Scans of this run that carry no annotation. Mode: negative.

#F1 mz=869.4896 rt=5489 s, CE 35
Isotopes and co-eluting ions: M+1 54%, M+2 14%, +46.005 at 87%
379.2309   46
380.1284   34
397.3159   43
398.1869   38
591.4047   54
592.2908   100
609.2172   32
610.3509   44
656.9621   28
658.0943   33

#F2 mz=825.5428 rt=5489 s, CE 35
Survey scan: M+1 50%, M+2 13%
545.4252   2
765.4514   100
804.9795   2

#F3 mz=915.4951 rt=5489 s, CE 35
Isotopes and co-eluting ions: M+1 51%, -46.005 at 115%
784.7559   42
811.9240   31
853.3839   10
857.6786   24
870.6141   25
898.0606   100
898.7202   22

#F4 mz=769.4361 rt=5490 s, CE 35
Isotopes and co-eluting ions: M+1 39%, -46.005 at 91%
279.2879   84
509.7271   22
533.5408   21
685.4649   89
704.9429   23
723.6863   29
732.6838   23
737.4022   22
750.5493   33
751.3210   100

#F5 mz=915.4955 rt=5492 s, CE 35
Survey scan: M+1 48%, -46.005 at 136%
461.9077   60
471.3016   53
476.4474   35
585.4142   67
832.3257   56
851.5291   38
869.7252   48
877.0564   51
897.8441   100

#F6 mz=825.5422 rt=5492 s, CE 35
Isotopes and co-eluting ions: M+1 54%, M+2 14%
765.3541   100
766.0518   3

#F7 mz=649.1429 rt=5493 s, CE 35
228.9233   4
409.1437   4
417.0839   7
441.4208   5
515.3029   4
569.7330   9
603.1795   6
605.2752   100
630.6225   4
631.5225   9

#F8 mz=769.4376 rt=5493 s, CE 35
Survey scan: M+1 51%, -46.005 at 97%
255.1593   19
291.1623   19
409.3394   19
489.0070   14
655.4246   12
681.0831   18
685.4525   67
723.3752   23
724.6776   29
751.4698   100

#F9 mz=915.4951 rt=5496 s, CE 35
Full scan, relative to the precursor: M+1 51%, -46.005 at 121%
423.4631   29
503.9037   62
585.1116   100
771.4854   36
787.9855   58
856.6948   51
857.3876   45
880.6716   61
896.1526   33

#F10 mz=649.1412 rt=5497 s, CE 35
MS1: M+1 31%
212.2545   7
581.2009   8
587.6373   6
589.0332   7
594.1857   8
603.0406   7
604.6486   8
605.3782   100
630.2107   6
631.4219   9

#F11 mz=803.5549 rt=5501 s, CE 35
472.9484   3
743.5429   100
767.3293   2
783.0585   2

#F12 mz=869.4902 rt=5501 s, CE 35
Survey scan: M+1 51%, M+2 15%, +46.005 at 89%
380.1902   100
397.2706   66
398.3024   37
399.2056   45
591.1945   53
592.1063   53
593.4627   46
658.9656   49
676.5221   34
677.3454   46

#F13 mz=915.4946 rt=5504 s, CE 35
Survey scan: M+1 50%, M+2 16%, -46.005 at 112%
618.0624   83
699.2485   29
709.4715   100
815.2956   44
829.4647   42
855.4142   29
863.2092   96
897.3729   40
899.4365   99
902.1844   70

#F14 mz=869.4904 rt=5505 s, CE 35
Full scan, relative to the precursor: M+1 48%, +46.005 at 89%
379.1870   45
380.1494   52
397.3401   99
398.4487   66
399.2578   46
416.3853   35
591.2628   42
592.6569   100
658.3620   34
676.7468   57

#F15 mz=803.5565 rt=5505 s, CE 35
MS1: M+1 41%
279.2429   4
655.2529   3
735.1602   2
743.4217   100
757.0568   4

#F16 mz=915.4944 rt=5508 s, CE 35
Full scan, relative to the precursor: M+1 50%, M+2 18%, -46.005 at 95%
379.4665   30
467.3785   12
565.1731   24
621.2750   19
785.7219   24
795.6978   37
856.1016   62
872.9323   100
899.1677   77
900.0978   54

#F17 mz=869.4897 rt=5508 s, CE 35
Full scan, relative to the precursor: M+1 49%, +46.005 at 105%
277.3439   61
379.2461   52
397.2909   62
399.3565   54
592.2416   46
593.3226   100
610.2351   47
658.2915   73
659.3632   45
676.9344   74

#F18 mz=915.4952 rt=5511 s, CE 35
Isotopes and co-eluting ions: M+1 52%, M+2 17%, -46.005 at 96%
457.4542   100
560.9487   45
571.6614   87
659.5297   54
671.2637   40
801.5468   52
831.4261   57
880.0112   50
885.8867   72
897.3550   73

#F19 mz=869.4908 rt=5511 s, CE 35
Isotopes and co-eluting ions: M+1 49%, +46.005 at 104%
277.2343   34
305.1233   12
361.3783   10
379.2028   78
397.2321   77
415.2860   27
591.2172   100
609.3535   45
656.9742   65
675.1381   41

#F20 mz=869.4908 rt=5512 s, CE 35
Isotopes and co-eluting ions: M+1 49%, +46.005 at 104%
277.2388   33
278.2712   26
379.1274   60
380.2128   32
397.1462   100
591.1601   60
592.2504   95
609.2055   35
657.7358   51
676.1360   39

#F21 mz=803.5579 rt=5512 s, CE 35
472.8478   3
743.5244   100
757.2870   2
785.0876   3

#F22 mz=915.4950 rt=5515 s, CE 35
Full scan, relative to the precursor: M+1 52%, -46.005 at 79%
379.0338   19
557.3285   23
630.1888   28
651.4317   43
715.4945   28
728.8641   100
806.3431   26
853.2643   56
877.4846   46
896.9765   32

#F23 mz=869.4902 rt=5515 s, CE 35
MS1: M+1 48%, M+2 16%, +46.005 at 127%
277.2913   24
379.0818   48
397.1998   68
415.2545   11
591.1663   100
608.6014   5
609.3419   26
657.0582   39
675.1799   30
851.3525   13

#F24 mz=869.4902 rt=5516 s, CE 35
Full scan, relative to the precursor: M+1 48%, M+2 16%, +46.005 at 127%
278.2574   27
379.1590   51
380.1481   30
397.1824   97
591.1588   60
592.2015   100
609.4044   26
610.1608   45
657.2361   32
658.0832   50

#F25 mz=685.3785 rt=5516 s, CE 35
253.1883   9
277.3476   100
278.6985   93
423.2853   89
447.2804   8
513.1702   44
620.8691   23
639.0851   40
640.7125   10
666.5948   8

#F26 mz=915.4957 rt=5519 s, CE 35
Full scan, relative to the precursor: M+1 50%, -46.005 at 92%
510.2669   100
531.1599   100
615.5123   43
643.2073   24
650.4092   24
855.6038   47
857.5693   26
869.2915   75
895.1331   80
897.1938   87

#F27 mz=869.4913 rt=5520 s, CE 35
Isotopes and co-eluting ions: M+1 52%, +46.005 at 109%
277.2717   30
379.0871   74
380.2581   24
397.2194   98
398.2430   47
591.2206   72
592.1772   100
610.1140   39
657.1359   25
658.0489   45

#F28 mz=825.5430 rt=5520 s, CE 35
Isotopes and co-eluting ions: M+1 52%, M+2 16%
279.1714   3
765.4061   100

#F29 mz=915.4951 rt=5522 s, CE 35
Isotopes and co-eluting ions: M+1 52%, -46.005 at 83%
380.1961   40
410.2670   30
658.5325   23
770.4584   25
815.8065   30
856.3629   100
870.0552   30
887.4818   35

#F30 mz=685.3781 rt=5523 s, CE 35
255.2133   28
277.2483   14
279.2504   100
423.3635   15
513.0375   6
620.8897   2

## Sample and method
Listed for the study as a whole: Petroselinum crispum, blank sample
MS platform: LTQ-FT (Thermo Fisher Scientific)
Sample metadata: treatment: greenhouse grown, 15N labeled; cultivar: Paramount; organism: Petroselinum crispum
Dataset: LC-MS analysis of parsley
